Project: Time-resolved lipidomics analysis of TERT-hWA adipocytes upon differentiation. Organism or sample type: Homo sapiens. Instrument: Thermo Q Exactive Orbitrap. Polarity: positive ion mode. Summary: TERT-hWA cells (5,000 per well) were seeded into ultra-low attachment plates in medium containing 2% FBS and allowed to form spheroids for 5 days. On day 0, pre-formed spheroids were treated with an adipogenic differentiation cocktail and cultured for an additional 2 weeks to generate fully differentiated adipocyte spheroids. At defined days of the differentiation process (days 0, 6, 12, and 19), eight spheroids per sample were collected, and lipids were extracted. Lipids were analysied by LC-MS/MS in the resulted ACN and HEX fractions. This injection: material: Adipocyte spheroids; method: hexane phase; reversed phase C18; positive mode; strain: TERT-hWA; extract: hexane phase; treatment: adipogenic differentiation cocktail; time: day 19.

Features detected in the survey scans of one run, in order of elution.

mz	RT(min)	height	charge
330.2194	1.80	1.2e5	-
464.2860	1.80	7.5e4	-
908.6521	1.80	7.1e4	1
268.8646	1.80	2.9e4	-
374.7659	1.80	2.1e4	-
302.2693	1.80	1.9e4	-
400.9119	1.80	1.9e4	-
299.3504	1.80	1.6e4	-
513.3223	1.80	1.5e4	-
864.6261	1.84	1.4e5	1
702.5005	1.84	6.6e4	1
317.1151	1.84	4.2e4	-
746.5270	1.84	4.2e4	-
354.2644	1.84	3.7e4	-
352.2485	1.84	3.0e4	-
311.2212	1.84	2.4e4	-
430.3171	1.84	2.3e4	-
270.8617	1.84	2.0e4	-
251.7335	1.84	1.7e4	-
274.2743	1.84	1.7e4	-
256.3000	1.84	1.5e4	-
444.3092	1.88	2.5e5	-
820.5998	1.88	2.4e5	1
259.1906	1.88	2.3e5	-
658.4743	1.88	8.7e4	1
305.2526	1.88	3.4e4	-
440.3589	1.88	2.3e4	-
382.8374	1.88	2.0e4	-
386.2905	1.93	1.4e5	1
614.4479	1.93	1.3e5	1
397.3038	1.93	8.8e4	2
336.1955	1.93	6.7e4	-
318.2429	1.93	3.6e4	-
286.8340	1.93	2.2e4	-
462.1473	1.93	1.7e4	-
570.4220	1.97	1.8e5	1
488.3586	1.97	3.4e4	-
810.5578	1.97	2.9e4	-
277.2162	1.97	2.2e4	-
396.3326	1.97	2.0e4	-
526.3957	2.02	2.4e5	1
766.5318	2.02	4.9e4	-
444.3320	2.02	4.2e4	-
327.2166	2.02	2.4e4	-
520.3332	2.02	1.7e4	-
421.3176	2.02	1.5e4	-
307.2472	2.02	1.2e4	-
722.5052	2.06	9.1e4	1
400.3068	2.06	3.7e4	-
293.1744	2.06	3.3e4	-
678.4791	2.11	1.6e5	1
404.8390	2.11	2.8e4	-
510.4005	2.11	2.4e4	-
338.8489	2.11	2.1e4	-
301.2932	2.11	2.1e4	-
384.3111	2.11	2.1e4	-
303.2317	2.11	2.0e4	-
491.3096	2.11	2.0e4	-
432.2807	2.11	1.9e4	-
466.3745	2.15	6.2e4	-
362.8533	2.15	5.0e4	-
411.0941	2.15	3.3e4	-
259.1233	2.15	2.2e4	-
586.4533	2.15	2.1e4	-
360.2380	2.15	2.0e4	-
585.4772	2.15	1.9e4	-
338.2324	2.15	1.9e4	-
521.3273	2.15	1.5e4	-
256.0869	2.15	1.4e4	-
368.2798	2.20	1.6e5	-
434.1702	2.20	1.5e5	1
340.2485	2.20	1.2e5	-
389.1120	2.20	1.0e5	1
374.2902	2.20	6.8e4	-
267.1595	2.20	5.1e4	-
406.1385	2.20	3.8e4	-
297.0826	2.20	3.0e4	-
516.3542	2.20	2.7e4	-
296.8628	2.20	2.5e4	-
300.8224	2.20	2.3e4	-
404.8202	2.20	2.2e4	-
412.3059	2.20	1.8e4	-
399.2719	2.20	1.6e4	-
396.8075	2.20	1.5e4	-
342.7955	2.20	1.4e4	-
422.3480	2.24	1.4e5	1
480.3537	2.24	7.5e4	-
336.8517	2.24	3.7e4	-
542.4271	2.24	2.8e4	-
354.8218	2.24	2.0e4	-
348.8777	2.24	1.6e4	-
378.3216	2.29	1.8e5	1
425.2150	2.29	1.5e5	-
294.8660	2.29	7.4e4	-
350.2904	2.29	7.0e4	-
672.4895	2.29	5.6e4	-
325.2369	2.29	4.8e4	-
536.1661	2.29	3.6e4	-
280.8905	2.29	3.2e4	-
574.4317	2.29	3.0e4	-
428.3013	2.29	2.1e4	-
253.2161	2.29	2.0e4	-
394.2592	2.29	1.8e4	-
659.5137	2.29	1.5e4	-
410.7826	2.29	1.4e4	-
628.4634	2.33	8.5e4	-
318.1662	2.33	3.1e4	-
498.4005	2.33	2.9e4	-
473.3452	2.33	2.8e4	-
294.8783	2.33	2.6e4	-
454.3743	2.33	2.4e4	-
355.2456	2.33	2.1e4	-
324.8084	2.33	2.0e4	-
304.1758	2.33	1.5e4	-
530.4056	2.38	1.2e5	1
278.8935	2.38	9.1e4	-
323.2218	2.38	8.3e4	-
429.3190	2.38	7.2e4	-
334.2952	2.38	5.0e4	-
507.3302	2.38	4.9e4	-
407.3366	2.38	4.4e4	-
310.8512	2.38	2.3e4	-
378.8387	2.38	2.2e4	-
299.2582	2.38	1.7e4	-
584.4375	2.42	1.2e5	-
463.3032	2.42	5.2e4	-
307.1904	2.42	4.9e4	-
346.8804	2.42	4.8e4	-
352.8245	2.42	3.3e4	-
441.3214	2.42	3.2e4	-
629.3700	2.42	2.1e4	-
481.3569	2.42	2.1e4	-
410.3479	2.42	2.0e4	-
350.2540	2.42	1.7e4	-
298.2377	2.42	1.5e4	-
460.2699	2.42	1.4e4	-
385.2925	2.47	4.2e4	-
305.2523	2.47	3.2e4	-
820.5991	2.47	2.6e4	-
271.1539	2.47	2.3e4	-
305.2687	2.47	1.8e4	-
271.1696	2.47	1.7e4	-
434.8528	2.47	1.7e4	-
537.1668	2.47	1.6e4	-
319.2845	2.52	2.5e5	1
340.2485	2.52	2.2e5	1
397.2949	2.52	1.8e5	1
540.4114	2.52	1.8e5	-
419.2772	2.52	6.6e4	-
311.2215	2.52	5.8e4	-
341.2664	2.52	5.2e4	-
776.5730	2.52	4.9e4	-
316.9390	2.52	3.2e4	-
412.7804	2.52	1.7e4	-
587.3668	2.52	1.7e4	-
484.8009	2.52	1.5e4	-
308.2222	2.56	1.3e5	-
265.1803	2.56	5.3e4	-
309.2046	2.56	4.9e4	-
362.8660	2.56	3.8e4	-
368.8099	2.56	2.0e4	-
496.3851	2.61	2.2e5	1
360.2300	2.61	1.9e5	-
732.5476	2.61	8.6e4	1
375.2508	2.61	6.6e4	-
353.2687	2.61	3.6e4	-
570.4243	2.61	2.1e4	-
352.2483	2.61	2.1e4	-
499.3146	2.61	1.9e4	-
354.3006	2.65	2.3e5	1
326.2692	2.65	1.7e5	1
331.2244	2.65	1.3e5	-
688.5214	2.65	1.1e5	1
702.5369	2.65	3.8e4	-
560.4166	2.65	2.6e4	-
276.2617	2.65	2.2e4	-
311.9295	2.65	1.9e4	-
400.9120	2.65	1.8e4	-
300.2781	2.65	1.5e4	-
285.9641	2.65	1.5e4	-
644.4951	2.70	1.8e5	1
486.3435	2.70	6.3e4	-
516.3903	2.70	4.4e4	-
526.3968	2.70	2.8e4	-
366.2641	2.70	2.1e4	-
302.2692	2.70	1.8e4	-
454.3286	2.70	1.6e4	-
299.2219	2.74	5.0e4	-
342.3005	2.74	4.5e4	-
336.1290	2.74	1.8e4	-
360.8507	2.74	1.5e4	-
436.7975	2.74	1.5e4	-
321.2060	2.74	1.4e4	-
442.3173	2.79	6.7e4	-
472.3640	2.79	5.6e4	-
428.3378	2.79	5.5e4	-
283.1906	2.79	3.7e4	-
659.5143	2.79	2.9e4	-
340.2847	2.79	2.8e4	-
470.3501	2.79	2.5e4	-
